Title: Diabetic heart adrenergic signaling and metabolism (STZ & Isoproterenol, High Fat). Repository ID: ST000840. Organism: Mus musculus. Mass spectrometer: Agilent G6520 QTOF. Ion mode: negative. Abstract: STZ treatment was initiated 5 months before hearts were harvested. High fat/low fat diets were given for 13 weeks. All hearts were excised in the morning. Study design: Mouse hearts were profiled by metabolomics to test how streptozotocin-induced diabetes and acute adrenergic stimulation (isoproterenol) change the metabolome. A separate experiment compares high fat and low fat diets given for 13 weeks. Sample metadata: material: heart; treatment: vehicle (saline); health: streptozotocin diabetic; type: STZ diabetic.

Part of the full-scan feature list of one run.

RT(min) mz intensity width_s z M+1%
14.16 323.904 7.8e2 6 - -
14.17 466.908 1.1e3 10 - -
14.17 297.919 9.7e2 10 - -
14.17 430.969 8.4e2 10 - -
14.17 208.013 8.0e2 12 - -
14.19 265.996 1.8e3 15 - -
14.19 225.977 1.3e3 9 - -
14.19 315.889 8.6e2 13 - -
14.21 223.987 2.9e3 14 - -
14.21 321.906 2.7e3 12 - -
14.21 603.945 1.5e3 71 - -
14.21 313.892 9.0e2 14 - -
14.21 361.897 8.7e2 8 - -
14.21 289.955 8.6e2 16 - -
14.22 305.931 2.9e3 10 - -
14.27 108.898 1.9e3 46 - -
14.27 180.946 1.0e3 34 - -
14.29 60.991 1.7e3 65 - -
14.29 156.908 1.4e3 40 - -
14.29 247.033 8.0e2 9 - -
14.31 238.856 1.5e3 44 - -
14.31 419.052 1.4e3 35 - -
14.31 292.819 1.1e3 36 - -
14.31 230.840 8.0e2 28 - -
14.32 228.841 9.1e2 18 - -
14.32 358.787 8.7e2 22 - -
14.34 441.121 2.6e3 76 1 35
14.34 358.792 9.5e2 27 - -
14.36 154.910 3.6e3 26 - -
14.36 294.813 1.6e3 45 - -
14.36 374.762 8.1e2 8 - -
14.37 110.895 1.4e3 60 - -
14.37 160.055 1.4e3 8 - -
14.37 174.053 8.5e2 11 - -
14.39 222.880 1.1e3 47 - -
14.41 138.936 4.4e3 129 - -
14.41 282.091 9.7e2 24 - -
14.42 260.873 1.0e3 52 - -
14.42 515.267 7.8e2 36 - -
14.44 276.845 1.6e3 17 - -
14.44 310.788 1.1e3 15 - -
14.44 342.815 9.4e2 42 - -
14.44 503.258 8.3e2 14 - -
14.46 487.087 3.0e3 9 - -
14.46 204.906 2.6e3 91 - -
14.46 525.048 1.8e3 10 - -
14.46 72.967 1.3e3 28 - -
14.46 835.506 8.2e2 10 - -
14.47 523.062 1.3e3 11 - -
14.47 501.252 8.4e2 48 - -
14.47 443.123 8.3e2 7 - -
14.47 446.225 8.1e2 17 - -
14.49 154.938 3.2e3 26 - -
14.49 577.995 3.1e3 10 1 15
14.49 603.944 1.5e3 361 - -
14.49 278.840 1.4e3 49 - -
14.51 662.085 1.3e3 12 1 39
14.51 562.021 1.3e3 10 1 42
14.51 738.001 8.3e2 10 - -
14.51 736.015 8.0e2 11 - -
14.52 120.034 8.0e2 46 - -
14.54 247.035 1.3e3 32 - -
14.56 461.261 1.1e3 48 - -
14.57 433.283 1.4e3 29 - -
14.59 276.846 1.6e3 38 - -
14.59 381.081 1.2e3 14 - -
14.61 253.040 1.1e3 11 - -
14.61 248.965 9.2e2 40 - -
14.61 788.509 8.4e2 6 - -
14.61 198.946 7.9e2 23 - -
14.62 232.916 9.4e2 26 - -
14.62 156.987 8.7e2 11 - -
14.66 405.147 8.8e2 73 - -
14.69 447.262 7.8e2 55 - -
14.72 114.977 8.3e2 10 - -
14.74 258.914 1.1e3 58 - -
14.74 198.945 8.5e2 8 - -
14.74 442.124 8.0e2 46 - -
14.80 210.994 1.1e3 9 - -
14.84 180.945 8.0e2 42 - -
14.90 443.118 1.0e3 54 - -
14.94 249.022 8.1e2 30 - -
14.97 154.928 3.4e3 15 - -
14.97 327.222 9.0e2 65 - -
14.97 140.933 7.8e2 41 - -
15.00 399.020 1.7e3 12 - -
15.00 248.968 1.0e3 16 - -
15.00 503.255 8.4e2 11 - -
15.02 383.047 8.9e2 14 - -
15.05 245.079 3.5e3 12 1 20
15.05 263.091 8.6e2 13 - -
15.07 196.022 1.1e3 9 - -
15.09 196.019 8.9e2 9 - -
15.09 529.277 8.1e2 32 - -
15.09 327.013 7.8e2 24 - -
15.10 276.983 1.8e3 6 - -
15.12 407.265 1.2e3 13 - -
15.14 276.981 1.9e3 11 - -
15.14 132.932 1.3e3 60 - -
15.15 472.234 7.9e2 16 - -
